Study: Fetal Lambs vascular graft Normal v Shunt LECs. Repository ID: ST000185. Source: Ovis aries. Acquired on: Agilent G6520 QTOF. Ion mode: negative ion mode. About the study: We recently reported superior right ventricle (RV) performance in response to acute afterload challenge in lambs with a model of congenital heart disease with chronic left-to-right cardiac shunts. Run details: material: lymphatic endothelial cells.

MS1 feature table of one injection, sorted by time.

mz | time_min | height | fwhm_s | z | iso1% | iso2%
810.935 | 5.08 | 1.5e3 | 7 | - | - | -
334.095 | 5.08 | 1.4e3 | 10 | - | - | -
802.966 | 5.08 | 1.4e3 | 8 | - | - | -
393.038 | 5.10 | 4.2e3 | 5 | - | - | -
217.053 | 5.10 | 3.9e3 | 17 | - | - | -
748.985 | 5.10 | 3.5e3 | 4 | - | - | -
597.012 | 5.10 | 3.4e3 | 9 | - | - | -
657.030 | 5.10 | 3.2e3 | 5 | - | - | -
389.063 | 5.10 | 3.0e3 | 9 | - | - | -
528.029 | 5.10 | 3.0e3 | 18 | - | - | -
334.997 | 5.10 | 2.3e3 | 16 | - | - | -
808.943 | 5.10 | 2.2e3 | 11 | - | - | -
936.956 | 5.10 | 1.9e3 | 10 | - | - | -
842.941 | 5.10 | 1.7e3 | 8 | - | - | -
60.049 | 5.10 | 1.6e3 | 6 | - | - | -
754.995 | 5.10 | 1.5e3 | 4 | - | - | -
282.298 | 5.10 | 1.5e3 | 11 | - | - | -
1018.942 | 5.10 | 1.5e3 | 9 | - | - | -
938.947 | 5.10 | 1.5e3 | 4 | - | - | -
611.027 | 5.12 | 5.1e3 | 5 | - | - | -
652.972 | 5.12 | 4.5e3 | 5 | - | - | -
773.015 | 5.12 | 3.9e3 | 5 | - | - | -
734.967 | 5.12 | 3.0e3 | 5 | - | - | -
654.965 | 5.12 | 2.9e3 | 9 | - | - | -
678.990 | 5.12 | 2.8e3 | 9 | - | - | -
816.955 | 5.12 | 2.4e3 | 7 | - | - | -
507.020 | 5.12 | 2.0e3 | 5 | - | - | -
585.993 | 5.12 | 1.8e3 | 8 | - | - | -
397.013 | 5.12 | 1.7e3 | 6 | - | - | -
914.938 | 5.12 | 1.6e3 | 10 | - | - | -
596.017 | 5.12 | 1.6e3 | 9 | - | - | -
157.054 | 5.13 | 5.3e3 | 26 | - | - | -
364.029 | 5.13 | 3.7e3 | 25 | - | - | -
471.052 | 5.13 | 2.8e3 | 11 | - | - | -
146.041 | 5.13 | 1.9e3 | 28 | - | - | -
143.148 | 5.13 | 1.7e3 | 6 | - | - | -
474.955 | 5.13 | 1.5e3 | 8 | - | - | -
503.990 | 5.13 | 1.4e3 | 7 | - | - | -
557.030 | 5.15 | 2.8e3 | 11 | - | - | -
386.985 | 5.15 | 2.4e3 | 9 | - | - | -
362.940 | 5.15 | 1.4e3 | 15 | - | - | -
441.037 | 5.17 | 3.5e3 | 10 | - | - | -
185.003 | 5.17 | 2.4e3 | 25 | - | - | -
956.939 | 5.17 | 2.2e3 | 7 | - | - | -
774.965 | 5.17 | 2.2e3 | 6 | - | - | -
157.165 | 5.17 | 2.2e3 | 28 | - | - | -
500.076 | 5.17 | 1.9e3 | 18 | - | - | -
295.091 | 5.17 | 1.5e3 | 6 | - | - | -
345.055 | 5.18 | 4.6e3 | 14 | - | - | -
351.008 | 5.18 | 4.0e3 | 17 | - | - | -
572.958 | 5.18 | 3.6e3 | 20 | - | - | -
201.016 | 5.18 | 3.2e3 | 28 | - | - | -
444.123 | 5.18 | 3.2e3 | 10 | - | - | -
456.056 | 5.18 | 2.7e3 | 9 | - | - | -
628.922 | 5.18 | 2.7e3 | 4 | - | - | -
972.860 | 5.18 | 1.4e3 | 6 | - | - | -
334.992 | 5.20 | 1.6e3 | 9 | - | - | -
1031.943 | 5.20 | 1.5e3 | 9 | - | - | -
403.051 | 5.22 | 5.1e3 | 16 | - | - | -
570.960 | 5.22 | 4.9e3 | 20 | - | - | -
170.086 | 5.22 | 3.7e3 | 25 | - | - | -
490.960 | 5.22 | 3.4e3 | 18 | - | - | -
567.041 | 5.22 | 2.7e3 | 13 | - | - | -
506.998 | 5.22 | 2.1e3 | 11 | - | - | -
181.053 | 5.22 | 2.1e3 | 22 | - | - | -
454.897 | 5.22 | 2.0e3 | 5 | - | - | -
104.992 | 5.22 | 1.8e3 | 28 | - | - | -
498.090 | 5.22 | 1.6e3 | 10 | - | - | -
908.058 | 5.22 | 1.4e3 | 14 | - | - | -
282.294 | 5.22 | 1.4e3 | 9 | - | - | -
307.153 | 5.22 | 1.3e3 | 9 | - | - | -
324.964 | 5.23 | 5.2e3 | 22 | - | - | -
406.963 | 5.23 | 4.9e3 | 22 | - | - | -
485.046 | 5.23 | 4.0e3 | 13 | - | - | -
475.030 | 5.23 | 3.6e3 | 18 | - | - | -
792.885 | 5.23 | 2.1e3 | 11 | - | - | -
786.873 | 5.23 | 2.1e3 | 9 | - | - | -
493.013 | 5.23 | 1.9e3 | 11 | - | - | -
745.061 | 5.23 | 1.9e3 | 11 | - | - | -
477.028 | 5.23 | 1.7e3 | 18 | - | - | -
582.065 | 5.23 | 1.4e3 | 9 | - | - | -
193.044 | 5.25 | 3.7e3 | 14 | - | - | -
654.952 | 5.25 | 2.8e3 | 15 | - | - | -
688.866 | 5.25 | 2.5e3 | 6 | - | - | -
686.881 | 5.25 | 2.1e3 | 7 | - | - | -
794.868 | 5.25 | 2.1e3 | 4 | - | - | -
728.920 | 5.25 | 1.9e3 | 6 | - | - | -
646.938 | 5.25 | 1.9e3 | 9 | - | - | -
395.031 | 5.25 | 1.9e3 | 20 | - | - | -
864.866 | 5.25 | 1.8e3 | 6 | - | - | -
585.979 | 5.25 | 1.7e3 | 14 | - | - | -
770.845 | 5.27 | 2.3e3 | 8 | - | - | -
881.031 | 5.27 | 2.0e3 | 28 | - | - | -
468.972 | 5.27 | 1.8e3 | 10 | - | - | -
739.007 | 5.27 | 1.6e3 | 7 | - | - | -
649.052 | 5.27 | 1.5e3 | 9 | - | - | -
366.021 | 5.27 | 1.3e3 | 13 | - | - | -
182.089 | 5.28 | 4.2e3 | 28 | - | - | -
368.990 | 5.28 | 2.7e3 | 21 | - | - | -
450.990 | 5.28 | 2.6e3 | 23 | - | - | -
758.862 | 5.28 | 2.2e3 | 8 | - | - | -
370.985 | 5.28 | 2.0e3 | 22 | - | - | -
914.848 | 5.28 | 1.6e3 | 5 | - | - | -
376.889 | 5.28 | 1.6e3 | 7 | - | - | -
393.032 | 5.30 | 4.9e3 | 20 | - | - | -
726.910 | 5.30 | 3.6e3 | 6 | - | - | -
760.841 | 5.30 | 3.5e3 | 5 | - | - | -
762.829 | 5.30 | 2.6e3 | 12 | - | - | -
712.871 | 5.30 | 2.6e3 | 4 | - | - | -
424.997 | 5.30 | 2.3e3 | 12 | - | - | -
736.947 | 5.30 | 2.0e3 | 10 | - | - | -
844.815 | 5.30 | 1.9e3 | 6 | - | - | -
244.958 | 5.30 | 1.8e3 | 21 | - | - | -
588.980 | 5.30 | 1.7e3 | 10 | - | - | -
534.979 | 5.30 | 1.6e3 | 14 | - | - | -
556.941 | 5.30 | 1.5e3 | 5 | - | - | -
587.972 | 5.30 | 1.4e3 | 6 | - | - | -
640.794 | 5.30 | 1.3e3 | 4 | - | - | -
702.877 | 5.32 | 4.9e3 | 15 | - | - | -
700.886 | 5.32 | 3.9e3 | 18 | - | - | -
784.869 | 5.32 | 3.3e3 | 14 | - | - | -
622.882 | 5.32 | 2.8e3 | 17 | - | - | -
842.835 | 5.32 | 2.4e3 | 7 | - | - | -
346.940 | 5.32 | 1.4e3 | 6 | - | - | -
382.151 | 5.32 | 1.4e3 | 11 | - | - | -
503.108 | 5.32 | 1.3e3 | 9 | - | - | -
708.844 | 5.32 | 1.3e3 | 10 | - | - | -
548.915 | 5.33 | 2.9e3 | 22 | - | - | -
704.876 | 5.33 | 2.8e3 | 8 | - | - | -
311.033 | 5.33 | 2.6e3 | 20 | - | - | -
283.075 | 5.33 | 2.1e3 | 10 | - | - | -
664.825 | 5.33 | 2.1e3 | 10 | - | - | -
452.985 | 5.33 | 1.8e3 | 19 | - | - | -
948.804 | 5.33 | 1.4e3 | 8 | - | - | -
143.149 | 5.33 | 1.4e3 | 8 | - | - | -
263.077 | 5.35 | 4.5e3 | 28 | - | - | -
760.829 | 5.35 | 3.6e3 | 11 | - | - | -
326.961 | 5.35 | 3.5e3 | 18 | - | - | -
546.919 | 5.35 | 3.3e3 | 22 | - | - | -
400.934 | 5.35 | 3.2e3 | 20 | - | - | -
175.085 | 5.35 | 3.1e3 | 28 | - | - | -
820.785 | 5.35 | 2.3e3 | 9 | - | - | -
421.982 | 5.35 | 1.9e3 | 22 | - | - | -
120.078 | 5.35 | 1.9e3 | 28 | - | - | -
768.847 | 5.35 | 1.8e3 | 6 | - | - | -
339.982 | 5.35 | 1.7e3 | 17 | - | - | -
874.820 | 5.35 | 1.6e3 | 7 | - | - | -
434.888 | 5.35 | 1.5e3 | 7 | - | - | -
508.944 | 5.35 | 1.3e3 | 12 | - | - | -
193.047 | 5.37 | 3.2e3 | 12 | - | - | -
148.032 | 5.37 | 1.6e3 | 22 | - | - | -
426.941 | 5.37 | 1.5e3 | 9 | - | - | -
826.797 | 5.37 | 1.4e3 | 14 | - | - | -
440.888 | 5.37 | 1.3e3 | 14 | - | - | -
239.121 | 5.38 | 4.1e3 | 24 | - | - | -
279.276 | 5.38 | 3.7e3 | 17 | - | - | -
200.098 | 5.38 | 3.2e3 | 21 | - | - | -
342.983 | 5.38 | 2.7e3 | 10 | - | - | -
351.010 | 5.38 | 2.6e3 | 10 | - | - | -
458.888 | 5.38 | 2.5e3 | 13 | - | - | -
296.972 | 5.38 | 2.0e3 | 26 | - | - | -
237.135 | 5.38 | 1.9e3 | 13 | - | - | -
196.103 | 5.38 | 1.6e3 | 22 | - | - | -
706.867 | 5.38 | 1.6e3 | 10 | - | - | -
844.796 | 5.38 | 1.6e3 | 5 | - | - | -
194.920 | 5.38 | 1.6e3 | 14 | - | - | -
600.848 | 5.38 | 1.4e3 | 8 | - | - | -
295.093 | 5.38 | 1.4e3 | 12 | - | - | -
808.004 | 5.38 | 1.3e3 | 5 | - | - | -
217.056 | 5.40 | 3.6e3 | 12 | - | - | -
243.009 | 5.40 | 3.5e3 | 28 | - | - | -
564.932 | 5.40 | 2.8e3 | 10 | - | - | -
466.918 | 5.40 | 2.7e3 | 22 | - | - | -
548.760 | 5.40 | 2.0e3 | 6 | - | - | -
822.770 | 5.40 | 1.5e3 | 9 | - | - | -
254.945 | 5.40 | 1.5e3 | 15 | - | - | -
764.828 | 5.40 | 1.5e3 | 11 | - | - | -
924.796 | 5.40 | 1.4e3 | 5 | - | - | -
260.971 | 5.40 | 1.4e3 | 20 | - | - | -
596.843 | 5.42 | 4.2e3 | 19 | - | - | -
454.892 | 5.42 | 3.9e3 | 15 | - | - | -
618.888 | 5.42 | 3.9e3 | 21 | - | - | -
680.839 | 5.42 | 3.4e3 | 20 | - | - | -
604.871 | 5.42 | 2.3e3 | 16 | - | - | -
384.917 | 5.42 | 2.2e3 | 21 | - | - | -
682.824 | 5.42 | 1.8e3 | 10 | - | - | -
346.944 | 5.42 | 1.5e3 | 9 | - | - | -
678.836 | 5.43 | 4.5e3 | 9 | - | - | -
318.931 | 5.43 | 4.3e3 | 18 | - | - | -
654.799 | 5.43 | 4.2e3 | 12 | - | - | -
540.886 | 5.43 | 3.2e3 | 16 | - | - | -
302.916 | 5.43 | 3.2e3 | 21 | - | - | -
236.063 | 5.43 | 3.0e3 | 16 | - | - | -
300.150 | 5.43 | 2.7e3 | 19 | - | - | -
628.912 | 5.43 | 2.5e3 | 8 | - | - | -
245.008 | 5.43 | 2.4e3 | 27 | - | - | -
236.927 | 5.43 | 1.8e3 | 20 | - | - | -
682.837 | 5.43 | 1.8e3 | 13 | - | - | -
744.805 | 5.43 | 1.7e3 | 12 | - | - | -
780.046 | 5.43 | 1.3e3 | 5 | - | - | -
